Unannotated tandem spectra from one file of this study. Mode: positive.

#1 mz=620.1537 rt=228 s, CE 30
+++, > 30 %: 173.0424	316.1162	389.1327 | ++, 10–30 %: 298.1054 | +, ≤ 10 %: 113.0210	229.0979	230.0818	247.1087	251.0798	275.9919	317.0992	367.1504

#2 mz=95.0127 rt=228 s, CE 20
+++, > 30 %: 95.0127 | +, ≤ 10 %: 67.0181	83.0128

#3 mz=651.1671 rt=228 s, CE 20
+++, > 30 %: 326.0866 | ++, 10–30 %: 327.0901 | +, ≤ 10 %: 150.0542

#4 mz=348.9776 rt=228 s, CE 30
+++, > 30 %: 226.0146	226.9986	244.0253 | +, ≤ 10 %: 134.0601	178.2274	191.0814	224.0004	241.0139	245.0090	251.1028	251.9942	267.0460	269.1128	270.0049	306.9549

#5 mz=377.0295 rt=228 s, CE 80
+++, > 30 %: 56.9649	83.9759	143.0017	152.0020 | ++, 10–30 %: 101.9865	119.9970	124.9912	152.9860	161.0123	170.0126	170.9966 | +, ≤ 10 %: 74.9755	106.9806	125.9864	133.9915	136.9912	143.9969	150.0551	155.0017	173.0122	182.0126	200.0232

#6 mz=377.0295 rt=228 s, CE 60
+++, > 30 %: 56.9650	83.9759	101.9864	143.0017	152.0021	182.0126	200.0232 | ++, 10–30 %: 119.9970	124.9912	152.9861	155.0017	161.0123	170.0126	170.9966 | +, ≤ 10 %: 106.9806	133.9915	136.9911	150.0551	164.0021	173.0123	218.0338	226.0019

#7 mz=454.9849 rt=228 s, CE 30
+++, > 30 %: 224.0007	331.0378 | ++, 10–30 %: 303.9575	349.0484 | +, ≤ 10 %: 108.0446	134.0603	274.0164	279.0959	285.9469	313.0273

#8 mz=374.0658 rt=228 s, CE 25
+++, > 30 %: 114.0664 | +, ≤ 10 %: 294.1088	374.0658

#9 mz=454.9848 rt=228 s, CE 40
+++, > 30 %: 224.0006 | ++, 10–30 %: 108.0446	134.0603	197.9850	331.0378 | +, ≤ 10 %: 196.0058	221.9849	239.9956	274.0164	285.9468	303.9575	313.0274	349.0484

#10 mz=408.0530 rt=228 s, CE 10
+++, > 30 %: 364.0630	408.0530 | ++, 10–30 %: 243.0431	289.0312	365.0659 | +, ≤ 10 %: 136.0388	193.0603	211.0709	245.0587	275.0152	289.0486	318.0575

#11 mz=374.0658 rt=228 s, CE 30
+++, > 30 %: 114.0664 | +, ≤ 10 %: 294.1088

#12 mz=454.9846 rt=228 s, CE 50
+++, > 30 %: 134.0602	197.9849	224.0005 | ++, 10–30 %: 108.0446 | +, ≤ 10 %: 95.0129	193.9900	196.0057	221.9849	239.9955	256.0058	303.9574

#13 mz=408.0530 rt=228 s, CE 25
+++, > 30 %: 136.0387	177.9986	243.0430	245.0587 | ++, 10–30 %: 120.0108	140.0159	142.0316	168.0109	170.0265	188.0371	197.0375	215.0479	275.0152	289.0305 | +, ≤ 10 %: 169.0425	177.0324	186.0214	193.0603	209.0553	211.0709	244.0467	289.0488

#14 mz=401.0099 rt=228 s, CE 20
+++, > 30 %: 249.9827 | ++, 10–30 %: 373.0148 | +, ≤ 10 %: 108.0445	205.9928	224.0033	267.9933	299.0144	331.0405	343.0043	382.9993	401.0089

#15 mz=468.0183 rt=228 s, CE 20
+++, > 30 %: 142.9378 | +, ≤ 10 %: 293.0562	348.0686

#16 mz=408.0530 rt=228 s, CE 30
+++, > 30 %: 136.0388	140.0160	177.9987	243.0431 | ++, 10–30 %: 120.0109	142.0316	168.0109	169.0426	170.0266	186.0215	188.0372	197.0376	209.0553	215.0481	245.0588	275.0152 | +, ≤ 10 %: 74.0054	84.0439	108.0439	131.9932	177.0324	193.0604

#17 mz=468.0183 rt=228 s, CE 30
+++, > 30 %: 142.9379 | +, ≤ 10 %: 172.0363	293.0566

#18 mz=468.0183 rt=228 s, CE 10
+++, > 30 %: 142.9379	468.0180 | +, ≤ 10 %: 348.0687

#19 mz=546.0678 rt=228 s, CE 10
+++, > 30 %: 377.0297 | ++, 10–30 %: 395.0402 | +, ≤ 10 %: 546.0666

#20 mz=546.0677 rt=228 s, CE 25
+++, > 30 %: 377.0298 | ++, 10–30 %: 226.0027	307.0606	395.0402 | +, ≤ 10 %: 182.0128	207.9920	244.0133	289.0501	333.0398	413.0119

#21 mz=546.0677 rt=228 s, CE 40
+++, > 30 %: 182.0128	200.0233	226.0026	244.0132 | ++, 10–30 %: 207.9920	307.0605 | +, ≤ 10 %: 196.0350	197.0381	287.9852	289.0500	320.0075	377.0294	395.0005	413.0113

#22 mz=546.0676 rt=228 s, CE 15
+++, > 30 %: 377.0297 | ++, 10–30 %: 395.0401 | +, ≤ 10 %: 546.0640

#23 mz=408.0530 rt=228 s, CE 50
+++, > 30 %: 108.0439	112.0211	131.9932	140.0160	142.0316	177.9987 | ++, 10–30 %: 74.0054	84.0439	96.0439	136.0388	145.0188	169.0425	186.0216	215.0482 | +, ≤ 10 %: 80.0490	114.0367	116.0160	120.0109	158.0265	168.0110	209.0553	243.0431

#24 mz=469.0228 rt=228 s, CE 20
+++, > 30 %: 287.9852	389.0660	469.0230 | ++, 10–30 %: 269.9746	293.0635	305.9956	407.0226 | +, ≤ 10 %: 340.0301	412.0023

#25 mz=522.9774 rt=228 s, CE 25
+++, > 30 %: 443.0202 | ++, 10–30 %: 363.0633 | +, ≤ 10 %: 174.0528	309.9675	372.0394	381.0738	461.0307

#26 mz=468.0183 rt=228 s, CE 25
+++, > 30 %: 142.9381	293.0564 | +, ≤ 10 %: 172.0365	204.0085	248.0349

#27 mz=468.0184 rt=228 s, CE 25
+++, > 30 %: 142.9376 | +, ≤ 10 %: 172.0361

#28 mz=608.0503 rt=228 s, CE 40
+++, > 30 %: 287.9852 | ++, 10–30 %: 226.0020	269.9747	305.9958	359.0556 | +, ≤ 10 %: 196.0347	207.9919	208.0284	226.0390	244.0130	276.0173	315.0655	333.0392	333.0760

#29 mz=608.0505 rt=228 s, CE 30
+++, > 30 %: 287.9854	359.0555 | ++, 10–30 %: 269.9749	305.9961	333.0388	439.0122 | +, ≤ 10 %: 152.0710	196.0348	226.0021	275.9918	315.0657	331.0383	333.0755	360.0544	430.9874	456.9685

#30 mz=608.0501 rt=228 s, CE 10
+++, > 30 %: 439.0121 | +, ≤ 10 %: 275.9915	456.9848

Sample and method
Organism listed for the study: Homo sapiens
Data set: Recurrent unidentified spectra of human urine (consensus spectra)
